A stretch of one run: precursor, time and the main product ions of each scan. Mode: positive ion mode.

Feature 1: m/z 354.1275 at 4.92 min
- Major (over 50%): 103.0670, 336.3085
- Moderate (15 to 50%): 175.0910, 210.1287, 231.2377, 236.2450, 252.2296, 254.2922, 318.3366, 322.2758, 323.2267, 335.3606, 337.3353, 338.9519

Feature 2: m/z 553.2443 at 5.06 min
- Major (over 50%): 495.1350
- Moderate (15 to 50%): 535.3677
- Minor (up to 15%): 347.2918, 455.0570, 468.3293, 489.9250, 492.3442, 493.0470, 494.3479, 496.9843, 508.5991, 511.2986, 521.3757, 534.3531

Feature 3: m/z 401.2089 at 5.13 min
- Major (over 50%): 245.0715, 383.3206
- Moderate (15 to 50%): 189.0322, 300.2086, 301.1791, 341.0879, 343.2422, 345.2798, 392.8565
- Minor (up to 15%): 221.1417, 241.1342, 269.0903, 271.0932, 384.1348

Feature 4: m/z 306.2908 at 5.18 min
- Major (over 50%): 207.2155, 274.2911, 289.1961
- Moderate (15 to 50%): 125.1235, 169.0483, 221.0643, 241.1030, 242.0704, 244.1628, 248.2277, 262.1580, 288.2413
- Minor (up to 15%): 236.2721, 278.3495

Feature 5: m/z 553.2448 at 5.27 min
- Major (over 50%): 495.0486
- Moderate (15 to 50%): 535.2827
- Minor (up to 15%): 137.0305, 423.1275, 433.1187, 465.2365, 468.1011, 477.1637, 479.1842, 492.8963, 493.7945, 517.2077, 521.2242, 534.3508

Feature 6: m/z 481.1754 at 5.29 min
- Major (over 50%): 245.0940, 425.1125
- Moderate (15 to 50%): 181.0262, 189.0313, 481.1740
- Minor (up to 15%): 151.0157, 301.1573, 369.0501

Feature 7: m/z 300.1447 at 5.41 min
- Major (over 50%): 282.2129, 283.1979
- Moderate (15 to 50%): 240.1859
- Minor (up to 15%): 109.0001, 111.9488, 114.1110, 166.1141, 169.0457, 198.0848, 214.9559, 241.1636, 247.1862, 254.1618, 268.1600

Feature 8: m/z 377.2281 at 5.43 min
- Major (over 50%): 359.2339
- Moderate (15 to 50%): 279.0674, 317.0582, 341.2723, 360.2282
- Minor (up to 15%): 164.9650, 263.2281, 281.2511, 303.1284, 307.3158, 319.2815, 321.3151, 333.3605, 345.1084

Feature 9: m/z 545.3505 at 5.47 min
- Major (over 50%): 485.1543, 487.1699, 527.2272, 528.1600
- Moderate (15 to 50%): 267.2357, 283.1403, 385.1914, 457.2021, 471.1111, 478.1650, 495.8183, 509.3248, 513.2797, 536.2070

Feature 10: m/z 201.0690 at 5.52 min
- Major (over 50%): 159.9107
- Moderate (15 to 50%): 151.1873, 158.9706, 173.0580, 183.2010, 184.1911
- Minor (up to 15%): 141.9155, 145.1241, 172.1006

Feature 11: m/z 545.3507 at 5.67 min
- Major (over 50%): 485.0113, 527.3048
- Moderate (15 to 50%): 183.9790, 208.9936, 283.2794, 357.1881, 469.3018, 471.2577, 487.1920, 501.1024, 509.0340, 513.3389, 526.2772, 528.3123

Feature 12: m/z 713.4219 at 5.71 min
- Major (over 50%): 216.0723, 298.1859, 499.3159
- Moderate (15 to 50%): 581.3937
- Minor (up to 15%): 158.9487, 416.1114, 459.1370, 500.2176, 538.4032, 582.4534, 653.3729, 655.3779, 695.3070, 703.0107

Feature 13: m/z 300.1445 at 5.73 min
- Major (over 50%): 283.2611
- Moderate (15 to 50%): 222.1825, 240.0205, 268.1448
- Minor (up to 15%): 100.9893, 113.0433, 123.0661, 127.0145, 143.0324, 182.0816, 223.0788, 226.1669, 252.2439, 255.8579

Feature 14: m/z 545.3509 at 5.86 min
- Major (over 50%): 526.2608, 527.2901
- Moderate (15 to 50%): 180.9749, 183.9969, 325.2894, 393.3103, 427.7356, 483.1145, 485.1369, 486.1664, 487.2675, 528.2548, 536.5237
- Minor (up to 15%): 499.4100

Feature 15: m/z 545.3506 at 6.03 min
- Major (over 50%): 526.2623, 527.3085
- Moderate (15 to 50%): 184.0755, 185.0278, 457.5154, 485.2292, 487.3524
- Minor (up to 15%): 186.0756, 283.0428, 446.9818, 481.2185, 486.1083, 511.4491, 528.3437

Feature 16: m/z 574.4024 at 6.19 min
- Major (over 50%): 375.1720, 431.2348
- Moderate (15 to 50%): 487.2968
- Minor (up to 15%): 94.9454, 269.8868, 319.1083, 377.1998

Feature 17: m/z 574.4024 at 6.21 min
- Major (over 50%): 487.2090
- Moderate (15 to 50%): 431.1844
- Minor (up to 15%): 375.1161, 389.2416, 488.1714, 514.2227, 515.9824, 542.4618, 555.4520, 556.4552, 557.3534

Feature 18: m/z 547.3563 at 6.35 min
- Major (over 50%): 529.2829, 530.2556
- Moderate (15 to 50%): 406.2428, 538.3865
- Minor (up to 15%): 265.2181, 269.0438, 459.2539, 473.1617, 487.1580, 489.1587, 502.9218, 511.2590, 515.2892, 528.3569

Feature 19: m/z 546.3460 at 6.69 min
- Major (over 50%): 527.2040
- Moderate (15 to 50%): 183.9447, 528.2179
- Minor (up to 15%): 184.9602, 185.9409, 529.2426

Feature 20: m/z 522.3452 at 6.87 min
- Major (over 50%): 503.3035, 504.2865
- Moderate (15 to 50%): 183.9992
- Minor (up to 15%): 185.0173, 186.0126, 502.3195

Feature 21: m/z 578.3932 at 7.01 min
- Major (over 50%): 520.3014
- Moderate (15 to 50%): 559.3766, 560.3829
- Minor (up to 15%): 265.1593, 421.3670, 517.1075, 518.2657, 519.3474, 529.5271, 536.2791, 541.5643, 542.3303, 543.2603, 561.2454

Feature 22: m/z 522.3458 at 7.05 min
- Major (over 50%): 504.3257
- Moderate (15 to 50%): 184.0023, 461.1674, 503.3755
- Minor (up to 15%): 185.0155, 186.0046, 457.4287, 458.4214, 467.4396, 468.3832, 485.3752, 486.4540, 502.3347

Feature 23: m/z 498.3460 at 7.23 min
- Major (over 50%): 184.0240, 480.3049
- Moderate (15 to 50%): 185.0228, 186.0059, 479.3264
- Minor (up to 15%): 478.3496

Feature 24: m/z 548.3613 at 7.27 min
- Major (over 50%): 184.0736
- Moderate (15 to 50%): 104.1070, 185.0772, 186.0779, 548.3611
- Minor (up to 15%): 105.1102, 530.3511

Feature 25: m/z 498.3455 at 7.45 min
- Major (over 50%): 479.3729
- Moderate (15 to 50%): 184.0740, 480.2330
- Minor (up to 15%): 105.1272, 185.0356, 186.0440

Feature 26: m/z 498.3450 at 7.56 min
- Major (over 50%): 479.2611, 480.2289
- Moderate (15 to 50%): 183.9639
- Minor (up to 15%): 104.0000, 105.0430, 184.9743, 185.9978, 478.3746

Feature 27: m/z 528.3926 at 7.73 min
- Major (over 50%): 511.3635
- Moderate (15 to 50%): 184.0070, 510.3765
- Minor (up to 15%): 498.8194

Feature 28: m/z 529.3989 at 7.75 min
- Major (over 50%): 184.0736
- Moderate (15 to 50%): 104.1070, 185.0772
- Minor (up to 15%): 105.1102, 511.3887, 512.3930, 529.3994

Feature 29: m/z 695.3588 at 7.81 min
- Major (over 50%): 592.2325, 677.5032, 686.3522
- Moderate (15 to 50%): 396.3725, 435.1659, 602.8006, 619.4118, 635.5870, 637.0630, 650.5264, 663.6123, 676.4468, 678.5230, 687.1818

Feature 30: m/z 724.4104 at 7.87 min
- Major (over 50%): 581.2437
- Moderate (15 to 50%): 525.1787, 637.3071
- Minor (up to 15%): 104.1060, 110.9324, 184.0738, 212.1149, 253.0094, 393.0841, 399.2081, 419.4700, 469.0923, 613.4853, 621.1470

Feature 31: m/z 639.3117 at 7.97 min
- Major (over 50%): 583.2494
- Moderate (15 to 50%): 527.1867, 582.2462, 639.3122
- Minor (up to 15%): 337.0223, 338.0267, 339.0291, 393.0862, 394.0899, 395.0917, 526.1835

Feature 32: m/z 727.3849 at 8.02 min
- Major (over 50%): 613.2696, 669.3322
- Moderate (15 to 50%): 369.1826, 557.2060
- Minor (up to 15%): 226.2845, 266.0709, 283.1080, 313.1191, 540.9377, 567.0169, 607.7286, 614.2756, 670.3362, 727.3894

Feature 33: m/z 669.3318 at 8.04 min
- Major (over 50%): 369.1831, 557.2081, 613.2706
- Moderate (15 to 50%): 181.0265, 313.1206, 614.2742, 669.3330
- Minor (up to 15%): 245.0943, 283.1101, 339.1727, 370.1868, 383.1990, 501.1453, 558.2104

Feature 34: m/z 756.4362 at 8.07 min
- Major (over 50%): 613.2697, 669.3318
- Moderate (15 to 50%): 369.1828, 557.2075
- Minor (up to 15%): 181.0264, 245.0940, 283.1097, 313.1201

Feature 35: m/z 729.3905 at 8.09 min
- Major (over 50%): 614.2714, 615.2765, 670.3364, 671.3389
- Moderate (15 to 50%): 369.1827, 370.1857
- Minor (up to 15%): 274.2614, 278.8258, 313.1264, 329.9560, 371.1893, 540.2348, 558.2101, 559.2048

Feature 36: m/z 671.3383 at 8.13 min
- Major (over 50%): 369.1832, 370.1868, 558.2108, 614.2733, 615.2767, 671.3394
- Moderate (15 to 50%): 181.0264, 313.1206, 314.1241, 371.1892, 559.2132
- Minor (up to 15%): 283.1101, 557.2079, 613.2691

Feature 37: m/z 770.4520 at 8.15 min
- Major (over 50%): 669.2769
- Minor (up to 15%): 670.2855, 671.3061

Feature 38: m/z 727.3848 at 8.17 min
- Major (over 50%): 613.2700, 669.3318
- Moderate (15 to 50%): 369.1824, 557.2025
- Minor (up to 15%): 153.1618, 342.0721, 349.9859, 396.4639, 496.4115, 530.6548

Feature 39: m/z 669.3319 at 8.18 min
- Major (over 50%): 369.1828, 557.2075, 613.2699
- Moderate (15 to 50%): 181.0263, 313.1203, 669.3322
- Minor (up to 15%): 189.0314, 227.0473, 245.0940, 283.1098, 339.1724, 353.1883, 383.1987, 501.1450

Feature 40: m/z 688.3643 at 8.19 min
- Major (over 50%): 184.0734
- Moderate (15 to 50%): 133.0865
- Minor (up to 15%): 109.1500, 157.9039, 222.8719, 240.7470, 323.9245, 337.6973, 416.0603, 501.1125, 521.4243, 614.2368

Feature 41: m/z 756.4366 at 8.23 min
- Major (over 50%): 613.2697, 669.3320
- Moderate (15 to 50%): 369.1828, 557.2073
- Minor (up to 15%): 181.0260, 283.1103, 313.1204

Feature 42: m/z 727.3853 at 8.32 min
- Major (over 50%): 613.2687, 669.3318
- Moderate (15 to 50%): 369.1834
- Minor (up to 15%): 108.0753, 330.3036, 557.2097, 613.9006, 642.3487

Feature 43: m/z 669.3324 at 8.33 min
- Major (over 50%): 369.1828, 557.2074, 613.2697
- Moderate (15 to 50%): 181.0262, 313.1202, 669.3318
- Minor (up to 15%): 189.0313, 227.0473, 245.0940, 283.1097, 339.1723, 353.1882, 383.1985, 501.1440

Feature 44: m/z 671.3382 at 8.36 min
- Major (over 50%): 370.1861, 615.2755
- Moderate (15 to 50%): 181.0260, 313.1195, 314.1234, 369.1826, 371.1885, 558.2097, 559.2120, 614.2719
- Minor (up to 15%): 245.0937, 283.1091, 315.1261, 557.2082

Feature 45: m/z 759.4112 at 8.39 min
- Major (over 50%): 401.2089
- Moderate (15 to 50%): 245.0940
- Minor (up to 15%): 184.0727, 189.0312, 241.0626, 301.1558, 371.1972, 701.3596

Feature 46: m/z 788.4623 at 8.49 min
- Major (over 50%): 401.2090
- Moderate (15 to 50%): 245.0940
- Minor (up to 15%): 189.0314, 241.0627, 301.1563, 371.1980, 701.3590

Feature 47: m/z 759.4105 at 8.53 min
- Major (over 50%): 401.2089
- Moderate (15 to 50%): 245.0938
- Minor (up to 15%): 189.0310, 241.0625, 301.1565, 371.1971, 701.3580

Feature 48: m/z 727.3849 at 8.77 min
- Major (over 50%): 669.4336
- Moderate (15 to 50%): 623.2661, 668.7854
- Minor (up to 15%): 366.9904, 431.2509, 493.2705, 505.0616, 546.2389, 589.2296, 613.5272, 619.9946, 624.4931, 626.3821, 700.9774

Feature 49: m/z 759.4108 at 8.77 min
- Major (over 50%): 401.2086
- Moderate (15 to 50%): 184.0734, 245.0938
- Minor (up to 15%): 127.0150, 185.0744, 189.0309, 227.0683, 241.0623, 284.2698, 301.1556, 363.1721, 371.1977, 575.3481, 701.3593

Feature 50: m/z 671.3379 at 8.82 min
- Major (over 50%): 369.1826, 370.1862, 558.2100, 614.2725, 615.2761
- Moderate (15 to 50%): 181.0262, 313.1200, 314.1237, 371.1887, 559.2125, 671.3376
- Minor (up to 15%): 283.1097, 557.2073, 613.2678

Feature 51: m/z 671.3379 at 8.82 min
- Major (over 50%): 614.2742
- Moderate (15 to 50%): 613.4709, 615.1245
- Minor (up to 15%): 369.1274, 370.1208, 557.1181, 558.1487, 559.1436

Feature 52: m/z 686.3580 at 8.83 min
- Major (over 50%): 669.4493
- Moderate (15 to 50%): 668.4669
- Minor (up to 15%): 332.3995, 377.3213, 394.2242, 459.2598, 477.3922, 546.2725, 597.5668, 598.4438, 601.0612, 610.2757, 627.3448, 643.4107

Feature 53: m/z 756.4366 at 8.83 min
- Major (over 50%): 613.2690, 669.3313
- Moderate (15 to 50%): 313.1199, 369.1824, 557.2067
- Minor (up to 15%): 181.0262, 245.0943, 283.1093, 339.1716, 383.1985

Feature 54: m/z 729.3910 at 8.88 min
- Major (over 50%): 670.2793
- Moderate (15 to 50%): 614.2784, 641.2442, 669.3267, 671.3210, 711.4606
- Minor (up to 15%): 581.1898, 613.4393, 615.6857, 630.7634, 644.2719, 653.4092, 655.1805, 710.5361

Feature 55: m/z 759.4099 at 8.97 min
- Major (over 50%): 184.0735, 401.2089
- Moderate (15 to 50%): 227.0683, 245.0938, 701.3583
- Minor (up to 15%): 127.0158, 185.0769, 189.0318, 241.0633, 283.2634, 345.1577, 429.4023, 575.3485, 694.7781

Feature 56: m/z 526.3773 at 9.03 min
- Major (over 50%): 507.3190, 508.2922
- Moderate (15 to 50%): 183.9914
- Minor (up to 15%): 184.9899, 185.9884, 506.3324

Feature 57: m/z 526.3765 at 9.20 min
- Major (over 50%): 508.3418
- Moderate (15 to 50%): 184.0412, 507.3651
- Minor (up to 15%): 185.0314, 186.0457, 506.4135

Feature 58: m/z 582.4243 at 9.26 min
- Major (over 50%): 524.2926
- Moderate (15 to 50%): 441.7333, 526.0912, 565.3470
- Minor (up to 15%): 283.1578, 326.2514, 360.1693, 409.3087, 435.2677, 479.1683, 522.5104, 528.2823, 546.4271, 564.2266

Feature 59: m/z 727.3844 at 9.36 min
- Major (over 50%): 123.0423, 184.0738, 197.0782, 211.0939, 271.1151, 327.2277, 369.2169, 385.2129, 613.2733, 669.3235
- Moderate (15 to 50%): 285.1258, 343.1277, 345.1559, 357.1545

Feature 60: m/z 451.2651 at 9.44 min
- Major (over 50%): 433.2571
- Moderate (15 to 50%): 415.2640
- Minor (up to 15%): 136.9668, 268.1869, 295.1654, 321.1014, 363.3500, 377.1845, 391.2133, 393.1773, 419.2366, 432.2588, 434.2529, 442.3099

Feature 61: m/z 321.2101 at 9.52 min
- Major (over 50%): 303.1566
- Moderate (15 to 50%): 304.2312
- Minor (up to 15%): 169.0300, 177.0141, 193.0447, 195.1221, 260.9924, 263.1617, 268.1677, 277.1152, 285.1558, 289.1740, 291.1560, 293.3056

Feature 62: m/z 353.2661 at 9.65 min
- Major (over 50%): 335.2375
- Moderate (15 to 50%): 109.0737, 123.0045, 151.0368, 193.0087, 293.2231, 295.1666, 307.2010, 317.1959, 336.2531, 353.2610
- Minor (up to 15%): 111.0164, 230.1330, 291.3057

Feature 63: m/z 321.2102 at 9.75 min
- Major (over 50%): 303.2467
- Moderate (15 to 50%): 195.1549, 261.1281
- Minor (up to 15%): 150.9446, 167.0389, 193.1422, 199.1267, 219.2135, 224.0708, 263.1589, 279.1936, 285.2938, 289.2591, 304.0319

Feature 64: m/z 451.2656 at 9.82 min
- Major (over 50%): 433.2825
- Moderate (15 to 50%): 391.1692, 415.3237, 434.3422
- Minor (up to 15%): 137.0255, 336.3523, 363.2762, 365.7740, 393.0759, 410.1284, 419.4336, 421.2948, 423.1398, 432.1111

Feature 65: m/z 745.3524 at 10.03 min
- Major (over 50%): 184.0735
- Moderate (15 to 50%): 133.0860
- Minor (up to 15%): 96.8978, 177.1121, 276.9442, 321.7617, 335.8736, 424.1653, 523.2348, 531.1859, 532.8204, 575.9000, 631.2339, 687.3002

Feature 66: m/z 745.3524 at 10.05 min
- Major (over 50%): 687.4065, 727.4327, 728.5376
- Moderate (15 to 50%): 685.3912, 686.6473
- Minor (up to 15%): 184.0279, 313.2574, 357.2806, 503.3209, 513.3667, 657.6584, 660.0927, 682.2928, 683.9346

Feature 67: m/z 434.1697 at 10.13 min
- Major (over 50%): 385.0838
- Moderate (15 to 50%): 237.0455, 415.3693, 416.3663, 417.2077
- Minor (up to 15%): 123.0565, 137.1695, 311.0599, 323.0217, 374.1669, 376.2345, 389.3872, 390.9060, 402.1112

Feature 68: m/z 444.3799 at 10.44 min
- Major (over 50%): 426.2652, 427.2029
- Moderate (15 to 50%): 359.1606, 384.1753, 386.2889, 401.2026
- Minor (up to 15%): 122.9933, 221.0151, 251.2667, 310.2860, 325.2248, 368.3247, 416.1907, 421.2041

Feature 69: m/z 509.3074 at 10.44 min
- Major (over 50%): 490.9458
- Moderate (15 to 50%): 104.1065, 137.0553, 162.0168, 163.9327, 175.9474, 182.1824, 242.9325, 261.7849, 431.2004, 462.9486, 495.0731
- Minor (up to 15%): 200.0560, 280.2594

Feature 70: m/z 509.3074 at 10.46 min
- Major (over 50%): 449.1994, 491.3841
- Moderate (15 to 50%): 450.2017
- Minor (up to 15%): 407.2753, 421.3809, 422.4232, 435.2204, 451.1686, 463.2324, 464.5235, 473.4198, 474.5789, 490.4720, 492.3947

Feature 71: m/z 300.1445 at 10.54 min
- Major (over 50%): 282.1939, 283.1175
- Moderate (15 to 50%): 202.1086, 241.1104, 242.0776
- Minor (up to 15%): 82.9962, 169.2155, 184.1884, 199.0848, 208.1163, 240.0536, 253.9005, 264.0587, 272.3092

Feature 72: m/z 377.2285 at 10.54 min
- Major (over 50%): 261.0437
- Moderate (15 to 50%): 217.0534, 235.0646, 279.0544
- Minor (up to 15%): 92.9574, 94.8763, 109.1010, 113.0604, 156.8915, 194.2171, 257.7868, 270.8210, 359.2996

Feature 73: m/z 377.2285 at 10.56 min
- Major (over 50%): 359.2891
- Moderate (15 to 50%): 317.1680, 319.1826, 360.3313
- Minor (up to 15%): 99.1208, 109.0979, 195.1573, 197.0355, 207.2052, 275.2266, 279.2896, 293.3607, 321.1059, 335.3214

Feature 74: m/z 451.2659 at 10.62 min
- Major (over 50%): 433.2863
- Moderate (15 to 50%): 390.9730
- Minor (up to 15%): 307.1882, 337.2598, 363.2561, 377.2477, 401.2114, 405.3080, 410.0869, 415.2509, 419.2094, 432.5205, 434.2354, 442.6544

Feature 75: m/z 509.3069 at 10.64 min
- Major (over 50%): 491.3034
- Moderate (15 to 50%): 449.2074, 450.0146, 451.2152, 492.3599, 500.7470
- Minor (up to 15%): 337.2015, 421.2695, 422.3788, 424.1062, 435.1924, 463.3981, 473.2234, 477.3557

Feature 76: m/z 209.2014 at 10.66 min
- Major (over 50%): 191.1002
- Moderate (15 to 50%): 149.0063, 166.9134, 182.2157
- Minor (up to 15%): 108.9717, 123.0884, 124.0638, 137.1544, 139.1510, 147.0853, 149.9477, 163.1390, 181.0251, 192.0975

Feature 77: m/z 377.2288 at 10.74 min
- Major (over 50%): 359.2822
- Moderate (15 to 50%): 221.1465, 314.9303, 317.2450, 331.3994, 360.2259
- Minor (up to 15%): 123.1195, 195.1899, 247.2570, 261.1764, 289.1361, 303.1031, 319.2664, 341.3575

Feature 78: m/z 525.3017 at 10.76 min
- Major (over 50%): 507.2954, 508.3276
- Moderate (15 to 50%): 183.9510, 506.3563
- Minor (up to 15%): 136.9935, 185.0383, 313.0616, 439.4753, 440.4444, 451.1997, 465.2210, 467.2733, 489.3397, 516.3775

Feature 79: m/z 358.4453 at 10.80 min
- Major (over 50%): 340.2046
- Moderate (15 to 50%): 210.0574, 341.2159
- Minor (up to 15%): 122.9913, 224.1981, 238.2324, 271.3307, 298.3165, 300.2367, 306.0128, 308.2636, 323.0914, 326.2029, 335.9136

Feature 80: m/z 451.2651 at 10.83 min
- Major (over 50%): 433.2462
- Moderate (15 to 50%): 432.2408
- Minor (up to 15%): 249.1638, 295.0529, 303.1115, 337.2112, 363.1314, 391.2033, 393.2239, 405.3300, 410.2090, 415.2522, 419.2498, 434.2918

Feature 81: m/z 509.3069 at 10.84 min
- Major (over 50%): 197.0787, 242.9335, 490.9467
- Moderate (15 to 50%): 121.1003, 137.0570, 175.9480, 213.0538, 255.1213, 269.1324, 271.1143, 287.0892, 303.1440, 361.1264, 446.3571

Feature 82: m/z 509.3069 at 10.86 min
- Major (over 50%): 491.2820
- Moderate (15 to 50%): 435.0489, 509.3109
- Minor (up to 15%): 286.9619, 301.0862, 343.1760, 421.2404, 449.2968, 450.2523, 451.1889, 463.3192, 477.3011, 490.3581, 492.3470

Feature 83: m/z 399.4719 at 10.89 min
- Major (over 50%): 299.0808, 358.3525
- Moderate (15 to 50%): 199.0473, 381.2154
- Minor (up to 15%): 255.1851, 296.2152, 300.1327, 311.1488, 325.2220, 339.0348, 341.3317, 367.1745, 376.3373, 382.2393

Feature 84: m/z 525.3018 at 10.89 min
- Major (over 50%): 184.0735
- Moderate (15 to 50%): 104.1070, 107.9668
- Minor (up to 15%): 105.1102, 185.0774, 271.1120, 440.4498, 506.3637, 507.3638

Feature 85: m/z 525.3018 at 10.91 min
- Major (over 50%): 506.3019, 507.3268
- Moderate (15 to 50%): 184.0148, 508.3445
- Minor (up to 15%): 185.0477, 393.2887, 437.2743, 440.4143, 451.2072, 465.2350, 467.2789, 489.3634, 516.1102, 525.2955

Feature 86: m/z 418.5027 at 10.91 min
- Major (over 50%): 376.4565, 377.4596
- Minor (up to 15%): 98.9753, 357.4380

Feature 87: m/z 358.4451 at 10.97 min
- Major (over 50%): 340.3510
- Moderate (15 to 50%): 197.2026, 202.0872, 285.8483, 298.0521, 300.3385, 323.2961, 341.2430
- Minor (up to 15%): 137.0398, 266.1916, 271.1766, 280.2515, 306.2380, 322.0910

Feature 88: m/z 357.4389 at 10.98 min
- Major (over 50%): 357.4392
- Minor (up to 15%): 356.1820, 356.4330, 357.1475, 357.3278, 357.3481, 357.3680

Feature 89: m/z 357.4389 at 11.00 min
- Major (over 50%): 137.0712, 209.1338, 225.1739, 265.3217, 269.1836, 283.1121
- Moderate (15 to 50%): 113.0291, 123.0423, 197.0848, 227.1727, 247.2397, 251.2032, 297.2313, 299.2844

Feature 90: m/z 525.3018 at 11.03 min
- Major (over 50%): 184.0735
- Moderate (15 to 50%): 104.1068, 107.9667, 185.0766
- Minor (up to 15%): 105.1100, 145.0735, 209.0787, 252.2102, 288.0626, 302.1907, 305.9814, 416.4217, 440.4478, 507.3638

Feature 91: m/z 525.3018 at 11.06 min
- Major (over 50%): 507.3716
- Moderate (15 to 50%): 440.4436, 506.4218, 508.4050
- Minor (up to 15%): 183.9613, 398.2435, 437.2910, 451.1700, 465.1516, 467.3045, 481.2559, 489.3578, 493.4406, 516.4466

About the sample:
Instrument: LTQ Velos ETD
Run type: pooled QC
Method: LC-MS/MS lipidomics positive mode
Study: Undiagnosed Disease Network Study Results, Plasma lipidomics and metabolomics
